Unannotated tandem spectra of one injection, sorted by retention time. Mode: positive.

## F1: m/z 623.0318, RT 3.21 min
- 623.031 (100)
- 540.004 (85)
- 477.986 (33)
- 558.015 (26)
- 393.963 (19)
- 475.990 (18)
- 455.984 (17)
- 413.971 (13)
- 415.966 (11)
- 331.944 (10)
- 541.007 (9)
- 351.951 (7)
- 289.931 (6)
- 457.978 (6)
- 269.924 (5)
- 353.946 (4)
- 333.941 (4)
- 373.956 (4)
- 395.958 (4)
- 478.983 (4)

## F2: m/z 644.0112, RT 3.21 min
- 644.012 (100)
- 602.023 (37)
- 325.202 (10)
- 622.021 (7)
- 163.088 (5)
- 316.891 (5)
- 385.236 (5)
- 402.702 (5)

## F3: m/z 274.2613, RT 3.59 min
- 274.260 (100)
- 256.249 (25)
- 106.059 (12)
- 88.046 (11)
- 136.951 (9)
- 257.254 (5)
- 158.906 (4)
- 99.960 (4)
- 154.920 (4)
- 84.929 (4)
- 117.044 (4)
- 154.963 (4)
- 102.062 (4)
- 70.033 (3)
- 230.232 (3)
- 155.000 (3)
- 228.947 (2)
- 81.041 (2)
- 89.052 (2)
- 173.031 (2)

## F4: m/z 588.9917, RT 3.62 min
- 457.838 (100)
- 459.837 (89)
- 461.833 (41)
- 398.760 (37)
- 400.759 (22)
- 558.016 (20)
- 458.839 (17)
- 460.838 (11)
- 586.993 (11)
- 156.116 (9)
- 559.020 (9)
- 586.045 (8)
- 462.842 (8)
- 456.839 (7)
- 402.767 (6)
- 80.919 (5)
- 214.900 (5)
- 232.911 (5)
- 362.814 (5)
- 588.988 (4)
- 475.979 (4)
- 262.910 (4)
- 357.193 (4)
- 413.965 (4)

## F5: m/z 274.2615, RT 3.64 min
- 274.261 (100)
- 256.248 (19)
- 88.046 (9)
- 106.058 (8)
- 152.925 (6)
- 84.929 (6)
- 102.063 (5)
- 154.964 (4)
- 257.257 (4)
- 70.032 (3)
- 230.237 (3)
- 99.957 (3)
- 136.951 (3)
- 105.042 (3)
- 193.954 (2)
- 111.059 (2)
- 58.929 (2)

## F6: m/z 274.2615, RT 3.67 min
- 274.261 (100)
- 256.251 (18)
- 106.059 (12)
- 84.931 (10)
- 88.046 (10)
- 99.960 (6)
- 102.065 (5)
- 136.950 (5)
- 152.926 (4)
- 257.253 (4)
- 170.937 (4)
- 213.226 (3)
- 194.922 (3)
- 130.977 (3)
- 230.940 (3)
- 230.234 (2)
- 213.020 (2)
- 149.075 (2)
- 214.907 (2)
- 154.966 (2)
- 167.001 (2)
- 158.907 (2)

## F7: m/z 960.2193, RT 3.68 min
- 644.010 (100)
- 339.183 (82)
- 341.201 (44)
- 340.188 (18)
- 645.009 (15)
- 357.197 (11)
- 343.214 (9)
- 342.208 (8)
- 456.819 (7)
- 622.022 (6)
- 158.943 (5)

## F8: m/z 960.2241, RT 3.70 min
- 644.013 (100)
- 339.180 (58)
- 341.199 (46)
- 645.017 (25)
- 357.194 (23)
- 340.187 (20)
- 342.207 (10)
- 554.476 (8)
- 343.211 (7)
- 225.025 (7)
- 798.832 (7)
- 337.166 (6)
- 115.010 (6)
- 429.078 (6)
- 592.708 (5)

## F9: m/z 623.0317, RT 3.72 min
- 623.032 (100)
- 540.004 (92)
- 477.985 (32)
- 558.015 (27)
- 475.990 (19)
- 393.964 (18)
- 455.983 (17)
- 413.971 (13)
- 541.007 (11)
- 415.967 (10)
- 331.944 (10)
- 351.951 (7)
- 289.932 (6)
- 457.979 (6)
- 269.925 (4)
- 290.915 (4)
- 395.959 (4)
- 373.957 (3)
- 291.927 (3)

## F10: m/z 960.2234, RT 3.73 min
- 644.015 (100)
- 339.185 (79)
- 341.197 (34)
- 645.005 (23)
- 357.196 (16)
- 342.203 (11)
- 340.187 (10)
- 299.053 (7)
- 566.775 (6)
- 226.926 (6)
- 875.980 (5)
- 493.970 (5)

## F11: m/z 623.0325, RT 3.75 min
- 623.032 (100)
- 540.004 (83)
- 477.986 (29)
- 558.015 (27)
- 475.989 (17)
- 393.964 (16)
- 455.983 (14)
- 415.965 (10)
- 413.970 (10)
- 331.945 (9)
- 541.006 (9)
- 351.951 (7)
- 457.979 (5)
- 289.931 (5)
- 353.947 (4)
- 291.927 (4)
- 478.985 (4)

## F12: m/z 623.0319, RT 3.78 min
- 623.032 (100)
- 540.004 (78)
- 477.986 (30)
- 558.015 (26)
- 393.965 (17)
- 475.990 (17)
- 455.983 (16)
- 413.971 (11)
- 415.966 (11)
- 541.006 (9)
- 331.945 (9)
- 351.950 (6)
- 289.931 (5)
- 457.977 (5)
- 291.927 (4)
- 353.947 (4)

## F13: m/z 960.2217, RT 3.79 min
- 644.013 (100)
- 339.180 (53)
- 341.199 (27)
- 357.192 (17)
- 340.190 (15)
- 645.020 (10)
- 337.170 (8)
- 716.725 (6)
- 809.996 (6)
- 359.018 (5)

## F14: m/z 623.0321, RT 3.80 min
- 623.031 (100)
- 540.004 (88)
- 477.986 (33)
- 558.014 (28)
- 393.963 (20)
- 475.990 (19)
- 455.983 (18)
- 413.971 (14)
- 415.966 (11)
- 541.006 (10)
- 331.943 (9)
- 351.951 (7)
- 457.979 (6)
- 289.932 (6)
- 353.947 (4)
- 478.983 (4)
- 290.916 (4)
- 373.957 (4)
- 287.934 (4)
- 333.939 (4)

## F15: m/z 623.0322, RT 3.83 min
- 623.031 (100)
- 540.004 (85)
- 477.985 (31)
- 558.015 (26)
- 393.964 (20)
- 455.983 (17)
- 475.990 (17)
- 413.971 (10)
- 415.966 (10)
- 541.007 (10)
- 331.944 (10)
- 351.951 (8)
- 457.979 (5)
- 289.931 (5)

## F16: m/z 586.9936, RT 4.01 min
- 457.838 (100)
- 459.834 (87)
- 455.839 (35)
- 400.759 (27)
- 558.012 (20)
- 398.763 (19)
- 458.846 (12)
- 156.115 (10)
- 460.841 (9)
- 461.835 (9)
- 396.767 (8)
- 586.992 (7)
- 456.843 (6)
- 206.913 (6)
- 475.990 (4)
- 372.780 (3)
- 154.962 (3)
- 273.853 (3)

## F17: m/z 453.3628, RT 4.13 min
- 210.168 (100)
- 227.193 (19)
- 211.170 (14)
- 435.351 (5)
- 180.155 (4)
- 418.338 (4)
- 95.057 (4)
- 175.128 (4)
- 224.923 (3)

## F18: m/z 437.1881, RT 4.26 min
- 437.187 (100)
- 304.957 (8)
- 289.096 (7)
- 300.905 (7)
- 435.220 (7)
- 152.922 (6)
- 303.106 (6)
- 206.917 (6)
- 188.899 (6)
- 162.900 (6)
- 180.961 (6)
- 136.892 (5)

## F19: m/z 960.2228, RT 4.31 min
- 644.011 (100)
- 339.184 (44)
- 341.202 (25)
- 645.013 (14)
- 340.187 (13)
- 357.195 (7)
- 622.040 (6)
- 343.214 (5)
- 548.836 (4)
- 226.934 (4)

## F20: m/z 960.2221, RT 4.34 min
- 644.009 (100)
- 341.200 (41)
- 339.182 (40)
- 645.017 (15)
- 158.944 (8)
- 340.190 (8)
- 600.828 (7)
- 342.206 (7)
- 343.207 (5)
- 240.078 (5)

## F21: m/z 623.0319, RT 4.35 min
- 623.032 (100)
- 540.004 (88)
- 477.986 (33)
- 558.014 (28)
- 393.963 (19)
- 475.990 (18)
- 455.983 (16)
- 413.972 (12)
- 415.966 (12)
- 331.945 (11)
- 541.006 (10)
- 351.951 (9)
- 289.932 (6)
- 457.980 (5)
- 373.957 (4)
- 333.939 (4)
- 329.948 (4)
- 559.016 (4)
- 291.927 (4)
- 353.948 (4)

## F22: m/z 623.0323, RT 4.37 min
- 623.032 (100)
- 540.003 (79)
- 558.015 (28)
- 477.985 (27)
- 475.989 (17)
- 455.983 (16)
- 393.964 (16)
- 413.971 (13)
- 415.967 (12)
- 541.008 (10)
- 331.945 (8)
- 351.951 (7)
- 289.931 (6)
- 457.979 (5)
- 290.916 (4)
- 291.926 (4)
- 478.985 (4)

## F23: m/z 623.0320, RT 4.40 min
- 623.032 (100)
- 540.004 (86)
- 477.985 (34)
- 558.015 (27)
- 393.963 (20)
- 475.989 (20)
- 455.983 (17)
- 413.971 (13)
- 415.967 (13)
- 331.944 (12)
- 541.006 (10)
- 351.951 (9)
- 457.980 (6)
- 289.932 (6)
- 269.924 (5)
- 395.960 (5)
- 353.947 (4)
- 287.935 (4)
- 290.916 (4)
- 478.982 (4)

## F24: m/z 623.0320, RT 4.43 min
- 623.032 (100)
- 540.004 (84)
- 477.985 (29)
- 558.016 (28)
- 475.989 (17)
- 393.964 (15)
- 455.983 (14)
- 415.968 (12)
- 413.970 (11)
- 541.007 (9)
- 331.944 (8)
- 351.952 (7)
- 457.978 (4)
- 289.931 (4)
- 353.947 (4)

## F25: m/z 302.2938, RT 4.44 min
- 302.295 (100)
- 284.281 (15)
- 88.045 (6)
- 159.095 (6)
- 258.263 (4)
- 171.096 (4)
- 84.931 (4)
- 147.094 (4)
- 102.064 (3)
- 131.062 (3)
- 145.079 (3)
- 148.989 (3)
- 147.055 (3)
- 107.060 (3)
- 185.109 (3)
- 130.982 (3)
- 152.926 (3)
- 198.978 (3)
- 169.081 (2)
- 91.023 (2)
- 106.060 (2)
- 175.091 (2)
- 222.928 (2)

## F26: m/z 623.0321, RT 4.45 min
- 623.032 (100)
- 540.004 (83)
- 477.986 (28)
- 558.015 (25)
- 475.989 (19)
- 393.963 (19)
- 455.983 (14)
- 415.967 (11)
- 413.969 (10)
- 541.006 (10)
- 331.944 (10)
- 351.951 (6)
- 289.933 (5)
- 457.978 (5)
- 353.946 (4)
- 395.960 (4)
- 290.915 (4)
- 287.935 (4)
- 478.981 (4)
- 269.923 (3)

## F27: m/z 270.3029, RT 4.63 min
- 270.303 (100)
- 186.202 (36)
- 102.102 (4)
- 187.207 (4)
- 136.949 (3)
- 184.184 (3)
- 154.918 (1)

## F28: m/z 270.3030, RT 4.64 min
- 270.303 (100)
- 186.202 (26)
- 187.207 (5)
- 184.188 (2)
- 102.101 (2)
- 85.071 (1)
- 136.950 (1)
- 185.189 (1)

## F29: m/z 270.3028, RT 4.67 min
- 270.303 (100)
- 186.202 (34)
- 187.205 (6)
- 184.186 (3)
- 102.100 (2)
- 154.963 (1)

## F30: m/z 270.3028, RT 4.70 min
- 270.302 (100)
- 186.202 (37)
- 187.205 (5)
- 184.188 (4)
- 136.949 (2)
- 226.237 (2)
- 170.935 (2)
- 154.918 (2)
- 154.963 (1)
- 150.920 (1)
- 85.069 (1)

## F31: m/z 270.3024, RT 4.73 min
- 270.302 (100)
- 186.203 (27)
- 184.187 (3)
- 188.902 (2)
- 152.925 (2)
- 84.929 (2)
- 194.928 (2)
- 187.209 (2)
- 102.099 (2)
- 178.913 (2)

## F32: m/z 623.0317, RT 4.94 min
- 623.032 (100)
- 540.005 (80)
- 477.986 (32)
- 558.015 (26)
- 475.990 (19)
- 393.964 (18)
- 455.983 (15)
- 415.967 (11)
- 413.971 (11)
- 331.944 (10)
- 541.006 (9)
- 351.952 (8)
- 289.931 (5)
- 457.977 (5)
- 287.936 (4)
- 290.916 (4)

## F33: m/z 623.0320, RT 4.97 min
- 623.032 (100)
- 540.004 (82)
- 477.985 (28)
- 558.016 (28)
- 475.990 (18)
- 393.964 (16)
- 455.983 (16)
- 413.970 (12)
- 541.007 (11)
- 415.966 (11)
- 331.943 (11)
- 351.952 (7)
- 289.931 (5)
- 457.979 (5)
- 269.923 (4)
- 353.947 (4)
- 290.916 (4)
- 395.959 (4)
- 478.984 (4)
- 559.016 (4)
- 125.967 (3)

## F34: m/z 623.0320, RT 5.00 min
- 623.032 (100)
- 540.004 (84)
- 477.986 (30)
- 558.014 (25)
- 475.990 (17)
- 393.964 (16)
- 455.982 (16)
- 413.970 (11)
- 415.965 (11)
- 331.943 (10)
- 541.006 (9)
- 457.979 (6)
- 351.951 (6)
- 289.931 (4)
- 353.946 (4)
- 269.922 (4)
- 559.020 (4)

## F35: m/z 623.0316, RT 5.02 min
- 623.032 (100)
- 540.005 (88)
- 477.986 (34)
- 558.016 (27)
- 475.989 (20)
- 393.963 (17)
- 455.982 (16)
- 413.971 (12)
- 415.966 (12)
- 541.007 (10)
- 331.944 (9)
- 351.951 (7)
- 289.931 (5)
- 353.946 (4)
- 457.979 (4)
- 395.959 (4)
- 269.923 (4)

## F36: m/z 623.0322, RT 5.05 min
- 623.032 (100)
- 540.004 (80)
- 477.985 (33)
- 558.016 (26)
- 475.990 (19)
- 393.963 (17)
- 455.983 (17)
- 413.970 (13)
- 415.966 (12)
- 541.009 (10)
- 331.944 (9)
- 351.950 (7)
- 457.979 (5)
- 289.932 (5)
- 395.960 (5)
- 269.925 (4)
- 559.019 (4)
- 353.948 (3)

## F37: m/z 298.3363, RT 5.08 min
- 298.338 (100)
- 186.203 (41)
- 84.931 (9)
- 254.270 (9)
- 159.058 (9)
- 147.094 (8)
- 91.025 (8)
- 171.095 (8)
- 102.099 (7)
- 121.078 (7)
- 183.098 (7)
- 214.237 (7)
- 215.131 (7)
- 194.926 (7)
- 184.177 (6)
- 133.001 (6)
- 161.075 (6)
- 296.190 (6)
- 187.203 (6)
- 158.909 (6)
- 180.906 (5)
- 173.070 (5)

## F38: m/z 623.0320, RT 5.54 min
- 623.032 (100)
- 540.004 (82)
- 477.985 (31)
- 558.016 (28)
- 475.990 (20)
- 393.964 (19)
- 455.984 (16)
- 415.967 (12)
- 413.971 (12)
- 541.008 (10)
- 331.945 (9)
- 351.951 (7)
- 457.981 (5)
- 289.931 (5)
- 269.923 (4)
- 478.984 (4)
- 291.927 (4)
- 290.915 (4)
- 353.946 (4)

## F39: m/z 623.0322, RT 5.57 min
- 623.032 (100)
- 540.004 (80)
- 477.985 (31)
- 558.015 (27)
- 393.964 (19)
- 475.990 (18)
- 455.982 (17)
- 415.967 (12)
- 413.971 (10)
- 331.944 (10)
- 541.008 (9)
- 351.952 (7)
- 289.932 (6)
- 457.978 (4)
- 287.936 (4)
- 125.967 (4)
- 395.959 (4)

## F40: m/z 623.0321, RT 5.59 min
- 623.032 (100)
- 540.004 (80)
- 477.985 (31)
- 558.015 (27)
- 475.990 (18)
- 393.964 (17)
- 455.983 (16)
- 413.971 (13)
- 415.966 (12)
- 331.944 (10)
- 541.006 (10)
- 351.950 (9)
- 289.931 (6)
- 457.980 (6)
- 333.940 (4)
- 269.924 (4)
- 353.947 (4)
- 478.984 (4)
- 287.936 (4)
- 290.917 (4)
- 125.967 (4)

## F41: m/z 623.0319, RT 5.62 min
- 623.032 (100)
- 540.004 (85)
- 477.985 (30)
- 558.015 (26)
- 393.964 (19)
- 475.990 (16)
- 455.982 (16)
- 413.971 (11)
- 415.966 (11)
- 331.944 (10)
- 541.007 (10)
- 351.951 (7)
- 289.931 (6)
- 457.979 (5)
- 329.948 (4)
- 353.949 (4)
- 269.924 (4)
- 311.937 (4)
- 290.916 (4)
- 291.927 (4)
- 395.960 (4)
- 559.018 (3)

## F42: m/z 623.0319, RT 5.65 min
- 623.032 (100)
- 540.003 (85)
- 477.985 (34)
- 558.014 (28)
- 393.963 (18)
- 475.989 (18)
- 455.982 (17)
- 413.970 (11)
- 331.943 (9)
- 541.006 (9)
- 415.965 (9)
- 351.952 (7)
- 457.977 (5)
- 289.931 (5)
- 333.940 (4)
- 353.946 (4)
- 478.983 (4)
- 269.923 (3)

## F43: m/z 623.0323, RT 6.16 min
- 623.032 (100)
- 540.003 (95)
- 477.984 (37)
- 558.014 (29)
- 393.963 (22)
- 475.989 (22)
- 455.983 (18)
- 415.966 (13)
- 413.971 (13)
- 331.943 (12)
- 541.006 (10)
- 351.950 (8)
- 457.978 (7)
- 289.931 (6)
- 353.949 (5)
- 478.986 (4)
- 269.924 (4)
- 395.958 (4)
- 290.916 (4)
- 311.937 (4)

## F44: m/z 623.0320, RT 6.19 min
- 623.032 (100)
- 540.004 (80)
- 477.986 (32)
- 558.015 (25)
- 475.990 (19)
- 393.965 (16)
- 455.983 (15)
- 415.967 (12)
- 413.970 (10)
- 541.006 (9)
- 331.944 (9)
- 351.951 (7)
- 289.933 (5)
- 457.981 (4)
- 478.987 (4)
- 395.960 (4)
- 373.955 (4)
- 353.949 (3)

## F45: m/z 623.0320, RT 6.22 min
- 623.032 (100)
- 540.004 (85)
- 477.985 (32)
- 558.016 (27)
- 393.963 (19)
- 475.990 (18)
- 455.983 (15)
- 413.970 (13)
- 415.966 (12)
- 331.943 (10)
- 541.005 (10)
- 351.951 (7)
- 289.931 (5)
- 457.978 (5)
- 353.947 (5)
- 290.916 (4)
- 329.949 (4)
- 395.960 (4)
- 269.924 (4)
- 478.981 (4)
- 291.926 (4)

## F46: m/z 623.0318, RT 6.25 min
- 623.031 (100)
- 540.004 (81)
- 477.986 (27)
- 558.015 (25)
- 475.988 (16)
- 393.963 (16)
- 455.984 (14)
- 415.966 (11)
- 413.970 (10)
- 541.007 (10)
- 331.943 (8)
- 289.932 (5)
- 351.951 (5)
- 457.981 (4)
- 353.947 (4)

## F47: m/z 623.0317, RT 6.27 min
- 623.032 (100)
- 540.004 (83)
- 477.986 (30)
- 558.015 (28)
- 393.963 (19)
- 475.990 (17)
- 455.983 (15)
- 415.966 (11)
- 331.944 (11)
- 413.970 (11)
- 541.007 (9)
- 351.952 (7)
- 289.931 (5)
- 457.980 (5)
- 353.948 (4)
- 291.926 (4)

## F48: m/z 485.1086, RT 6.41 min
- 485.108 (100)
- 225.043 (3)
- 158.943 (3)

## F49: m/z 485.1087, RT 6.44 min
- 485.109 (100)
- 90.945 (2)
- 220.919 (1)
- 158.943 (1)
- 343.789 (1)

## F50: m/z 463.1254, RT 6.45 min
- 225.027 (100)
- 299.051 (72)
- 223.046 (56)
- 300.049 (29)
- 284.998 (17)
- 283.021 (16)
- 281.038 (16)
- 224.049 (15)
- 356.065 (15)
- 301.048 (9)
- 266.980 (9)
- 207.012 (8)
- 227.024 (8)
- 285.997 (7)
- 282.041 (7)
- 169.037 (5)
- 120.969 (5)
- 208.992 (5)
- 226.032 (4)
- 73.015 (4)
- 363.855 (4)
- 304.016 (4)
- 297.070 (4)

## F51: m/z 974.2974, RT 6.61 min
- 353.257 (100)
- 644.008 (63)
- 354.261 (18)
- 645.010 (10)
- 459.934 (6)
- 339.194 (5)
- 583.811 (5)

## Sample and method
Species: Cyanobacteria
Instrument: maXis
This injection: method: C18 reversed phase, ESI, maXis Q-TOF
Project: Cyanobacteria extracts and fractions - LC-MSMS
